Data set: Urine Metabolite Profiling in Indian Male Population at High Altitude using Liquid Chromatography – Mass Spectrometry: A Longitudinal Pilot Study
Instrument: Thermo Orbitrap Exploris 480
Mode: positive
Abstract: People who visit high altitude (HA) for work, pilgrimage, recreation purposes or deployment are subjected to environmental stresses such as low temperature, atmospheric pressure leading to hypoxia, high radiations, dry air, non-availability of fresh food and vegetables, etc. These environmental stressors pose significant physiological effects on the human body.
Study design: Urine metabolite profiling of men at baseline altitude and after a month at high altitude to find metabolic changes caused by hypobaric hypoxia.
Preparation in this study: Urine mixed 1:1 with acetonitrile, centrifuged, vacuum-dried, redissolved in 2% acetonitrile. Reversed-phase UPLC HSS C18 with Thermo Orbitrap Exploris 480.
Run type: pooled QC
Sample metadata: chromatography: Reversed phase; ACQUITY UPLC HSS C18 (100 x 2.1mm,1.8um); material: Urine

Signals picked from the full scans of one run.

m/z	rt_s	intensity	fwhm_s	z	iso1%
211.1080	107	6.2e6	52	-	-
136.0394	107	5.0e6	7	-	-
171.1130	107	4.7e6	8	1	10
455.2120	107	4.5e6	6	1	20
546.1716	107	4.4e6	5	-	-
184.0970	107	4.3e6	6	-	-
269.0884	107	2.1e6	6	-	-
167.0737	107	1.9e6	6	-	-
254.0887	108	6.0e6	6	-	-
129.1024	108	4.8e6	8	-	-
162.0220	108	4.0e6	3	-	-
115.0867	108	3.7e6	9	-	-
157.0609	109	4.8e6	8	-	-
126.0551	109	1.9e6	11	-	-
127.0391	110	1.3e7	6	1	5
237.0873	110	7.5e6	6	1	13
171.0878	110	7.2e6	4	-	-
463.1244	110	2.7e6	5	-	-
383.1311	110	2.7e6	7	-	-
436.1756	110	2.1e6	5	-	-
212.1032	111	1.3e7	7	1	10
273.1085	111	1.2e7	9	1	15
437.2038	111	1.1e7	5	1	28
264.0903	111	5.3e6	11	1	9
265.0856	111	5.1e6	11	-	-
159.0918	111	4.0e6	6	-	-
199.0828	111	4.0e6	7	-	-
178.0535	111	3.0e6	10	-	-
306.1088	111	2.7e6	7	-	-
203.1505	111	2.2e6	4	-	-
326.0874	111	2.1e6	11	-	-
541.1668	111	2.0e6	5	-	-
152.0320	111	2.0e6	8	-	-
255.0979	112	7.3e6	9	1	14
301.1397	112	4.7e6	6	1	15
224.1284	112	4.0e6	6	-	-
155.0817	112	3.0e6	8	-	-
295.0904	112	2.0e6	9	-	-
175.0868	112	1.9e7	6	1	10
520.1425	112	1.4e7	6	1	23
440.1493	112	1.0e7	5	1	23
242.0461	112	6.5e6	9	-	-
158.0602	112	5.6e6	7	-	-
493.1937	112	5.5e6	6	1	27
230.1138	112	4.6e6	8	-	-
295.1227	112	4.5e6	6	1	18
138.0915	112	3.8e6	6	-	-
157.0762	112	3.3e6	7	-	-
148.0395	112	2.8e6	6	-	-
121.0649	112	2.5e6	6	-	-
348.1295	112	2.4e6	7	-	-
473.2248	112	2.2e6	6	-	-
162.0221	113	1.8e7	10	1	5
144.0657	113	6.7e6	5	-	-
160.1334	113	4.1e6	7	-	-
259.0751	113	3.1e6	6	-	-
112.0394	113	2.6e6	8	-	-
169.0610	113	2.3e6	11	-	-
322.0394	114	3.5e6	8	-	-
375.1152	115	1.5e7	9	1	18
180.0882	115	9.9e6	6	-	-
521.1300	115	4.6e6	5	1	23
145.0319	115	2.5e6	7	-	-
338.0134	115	2.0e6	8	-	-
205.0532	116	8.9e6	10	1	10
230.1522	116	7.9e6	11	1	10
162.0585	116	2.9e6	7	-	-
140.0708	116	2.5e6	7	-	-
229.1488	118	8.2e6	6	-	-
453.2021	118	3.9e6	8	1	21
105.0336	118	3.9e6	36	1	10
229.1666	118	2.3e6	9	-	-
149.0235	118	2.0e6	12	-	-
215.1029	119	1.5e7	9	1	11
174.1491	119	1.1e7	7	-	-
229.1473	119	7.5e6	9	-	-
176.0920	119	5.2e6	6	1	9
229.1644	119	2.8e6	9	-	-
227.1395	119	1.9e6	7	-	-
173.0922	120	4.6e6	8	-	-
218.1026	120	4.4e6	6	-	-
254.1114	120	3.4e6	9	-	-
300.1081	120	2.4e6	20	1	17
240.0845	120	2.4e6	6	-	-
285.1812	120	2.3e6	8	1	17
315.1779	121	6.2e6	12	1	15
170.0814	121	5.0e6	7	1	9
346.0552	121	3.7e6	5	-	-
271.2020	121	3.3e6	10	1	21
183.1130	121	3.2e6	7	-	-
161.0923	121	2.6e6	6	-	-
217.1550	121	2.5e6	19	-	-
509.2285	121	2.1e6	11	2	39
269.1500	122	9.4e6	7	1	15
166.0725	122	9.3e6	6	-	-
187.1080	122	8.8e6	6	1	9
298.1149	122	3.1e6	6	-	-
165.0661	123	1.5e7	6	1	8
233.1135	123	7.7e6	13	1	13
183.0708	123	3.7e6	6	-	-
142.0864	123	2.5e6	9	-	-
181.0498	123	2.4e6	12	1	11
139.0504	124	7.8e6	3	1	13
130.0864	124	5.0e6	4	-	-
575.1951	124	4.3e6	6	1	22
153.0661	125	1.7e7	11	-	-
316.0965	125	1.0e7	5	1	11
144.0657	125	1.0e7	19	1	7
206.1026	125	3.8e6	6	1	14
322.1072	125	3.6e6	11	1	17
293.0749	125	3.4e6	7	-	-
180.0691	125	3.1e6	5	-	-
188.1284	125	3.0e6	8	-	-
139.0504	126	1.5e7	4	1	7
248.0591	126	4.1e6	6	-	-
167.0565	126	3.5e6	3	-	-
218.0484	126	3.2e6	6	-	-
112.0758	126	2.6e6	13	-	-
504.1943	126	1.9e6	14	1	25
160.0970	127	2.0e7	4	1	8
265.0856	127	3.4e6	11	1	13
282.1452	127	2.5e6	5	-	-
160.0759	128	6.7e6	7	-	-
204.0869	128	3.3e6	9	1	11
177.1024	128	2.5e6	7	-	-
180.1021	128	2.3e6	9	-	-
394.1350	128	2.3e6	8	1	20
337.1473	128	1.9e6	6	-	-
315.1654	129	4.7e6	8	1	16
396.1594	129	2.0e6	4	-	-
152.0320	130	7.6e6	5	1	5
178.0534	130	6.8e6	9	1	9
202.0713	130	5.5e6	9	1	11
183.0515	131	1.3e7	6	1	8
112.0394	131	1.0e7	7	1	6
194.1039	131	5.9e6	5	-	-
258.0200	131	5.6e6	8	1	10
461.1030	131	5.4e6	6	1	18
160.0429	131	4.2e6	7	-	-
184.0429	131	3.3e6	7	-	-
333.1232	131	2.9e6	7	-	-
265.1223	131	2.3e6	8	-	-
240.1346	131	2.3e6	7	-	-
477.0681	131	2.3e6	7	-	-
130.0532	131	2.2e6	5	-	-
307.1227	132	1.1e7	6	1	14
376.0927	132	4.7e6	6	1	15
334.1137	132	4.3e6	7	1	16
150.0915	132	4.3e6	7	1	15
153.0739	132	3.9e6	4	-	-
241.1186	132	3.5e6	7	-	-
202.0535	132	3.4e6	7	-	-
168.1021	132	2.2e6	8	-	-
142.0323	132	2.1e6	7	-	-
175.1079	132	1.9e6	7	-	-
183.1130	133	8.2e6	3	-	-
151.0755	133	5.4e6	5	-	-
510.1474	133	3.3e6	5	-	-
157.0973	133	2.9e6	7	-	-
158.0813	133	2.6e6	10	-	-
239.1005	133	2.4e6	6	-	-
431.1489	133	2.2e6	6	-	-
199.1080	134	8.8e6	8	1	10
195.0654	134	2.4e6	8	-	-
266.1060	134	1.9e6	9	-	-
286.1288	135	1.6e7	7	1	14
539.1878	135	1.5e7	6	1	30
146.0813	135	1.1e7	17	-	-
153.0661	135	1.1e7	44	-	-
212.0920	135	7.3e6	8	1	9
110.0601	136	1.4e7	3	1	8
223.1055	136	2.0e6	7	-	-
146.0636	136	2.0e6	6	-	-
129.0548	137	9.8e6	10	1	7
510.2089	137	7.6e6	7	1	29
123.0918	137	3.1e6	6	-	-
124.0758	137	3.0e6	8	-	-
479.1667	137	2.8e6	8	-	-
226.3707	137	2.2e6	12	-	-
672.2250	138	7.3e6	9	1	28
389.1330	138	5.2e6	14	-	-
351.0885	138	4.9e6	13	1	16
389.1552	138	3.7e6	11	1	19
201.1236	138	2.5e6	8	-	-
110.0602	139	1.6e7	9	1	7
366.0591	139	1.1e7	14	-	-
271.2020	139	4.7e6	7	1	17
108.0445	139	3.2e6	10	-	-
373.1612	140	1.0e7	10	1	23
677.1809	140	8.0e6	11	1	29
193.0974	140	6.9e6	9	1	12
388.1515	140	5.0e6	10	-	-
388.1222	140	3.9e6	9	-	-
520.1933	140	2.3e6	7	1	33
328.0928	140	2.0e6	9	-	-
242.0775	141	1.8e7	7	1	11
224.0669	141	4.9e6	7	-	-
128.0456	141	4.7e6	42	-	-
252.0903	141	3.2e6	10	-	-
152.0748	141	2.8e6	9	-	-
